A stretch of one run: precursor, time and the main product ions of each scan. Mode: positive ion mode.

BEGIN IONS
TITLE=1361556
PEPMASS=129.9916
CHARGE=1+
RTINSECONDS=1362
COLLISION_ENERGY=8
111.0363 100
113.0768 21
END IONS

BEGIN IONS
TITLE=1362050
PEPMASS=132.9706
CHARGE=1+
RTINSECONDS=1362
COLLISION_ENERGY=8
112.0588 100
105.0673 74
115.0710 62
109.0489 20
END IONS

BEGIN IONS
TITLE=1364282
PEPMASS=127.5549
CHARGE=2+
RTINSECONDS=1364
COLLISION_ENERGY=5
100.9548 100
111.0400 78
111.9669 39
129.0885 29
130.0463 20
129.9883 19
129.5002 16
100.9728 13
END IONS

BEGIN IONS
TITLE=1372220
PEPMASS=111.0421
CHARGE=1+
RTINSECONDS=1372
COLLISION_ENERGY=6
111.0421 100
111.0789 4
110.0575 2
END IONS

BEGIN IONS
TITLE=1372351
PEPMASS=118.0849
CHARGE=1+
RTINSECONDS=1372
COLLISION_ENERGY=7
118.0844 100
118.0616 2
117.0877 1
118.1182 1
END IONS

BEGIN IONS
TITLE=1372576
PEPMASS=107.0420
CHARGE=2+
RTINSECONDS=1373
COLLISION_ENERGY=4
111.0767 100
END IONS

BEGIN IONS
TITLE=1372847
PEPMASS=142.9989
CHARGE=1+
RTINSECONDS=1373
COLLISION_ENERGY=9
111.0420 100
103.9533 79
108.0656 48
102.9717 37
104.0062 30
127.0195 25
END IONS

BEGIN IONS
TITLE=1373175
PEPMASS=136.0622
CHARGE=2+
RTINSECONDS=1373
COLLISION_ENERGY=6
119.0332 100
101.0158 72
119.0589 55
138.0548 47
109.0490 45
116.9913 38
138.0960 38
107.0835 34
107.0473 30
139.0757 24
END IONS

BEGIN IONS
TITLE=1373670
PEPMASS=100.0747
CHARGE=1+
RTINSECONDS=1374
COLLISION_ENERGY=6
100.0792 100
100.0376 63
100.4569 2
END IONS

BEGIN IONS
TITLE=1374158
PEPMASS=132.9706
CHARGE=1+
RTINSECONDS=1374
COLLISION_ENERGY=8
105.0690 100
132.9713 73
115.0463 70
113.9658 67
115.0686 7
END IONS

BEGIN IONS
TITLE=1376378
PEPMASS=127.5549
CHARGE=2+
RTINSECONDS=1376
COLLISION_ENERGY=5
107.0424 100
130.1548 60
110.0088 44
111.0422 36
110.9706 35
130.0480 13
100.0352 13
END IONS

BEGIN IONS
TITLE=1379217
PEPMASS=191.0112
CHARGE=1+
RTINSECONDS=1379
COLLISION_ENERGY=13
132.9707 100
165.0334 16
150.9395 15
135.0394 15
103.0325 15
161.0538 14
149.9377 12
113.9363 12
147.0143 11
101.0162 11
156.0721 11
108.0656 10
133.9651 10
104.0168 10
146.0233 10
120.0222 9
117.0113 9
134.0457 8
108.9144 8
116.0270 7
149.0563 7
115.0288 7
END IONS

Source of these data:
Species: Homo sapiens
Mass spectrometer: Agilent 6550 QTOF
Clinical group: unexplained infertility
Material: follicular fluid
Method: RPLC positive mode
Sample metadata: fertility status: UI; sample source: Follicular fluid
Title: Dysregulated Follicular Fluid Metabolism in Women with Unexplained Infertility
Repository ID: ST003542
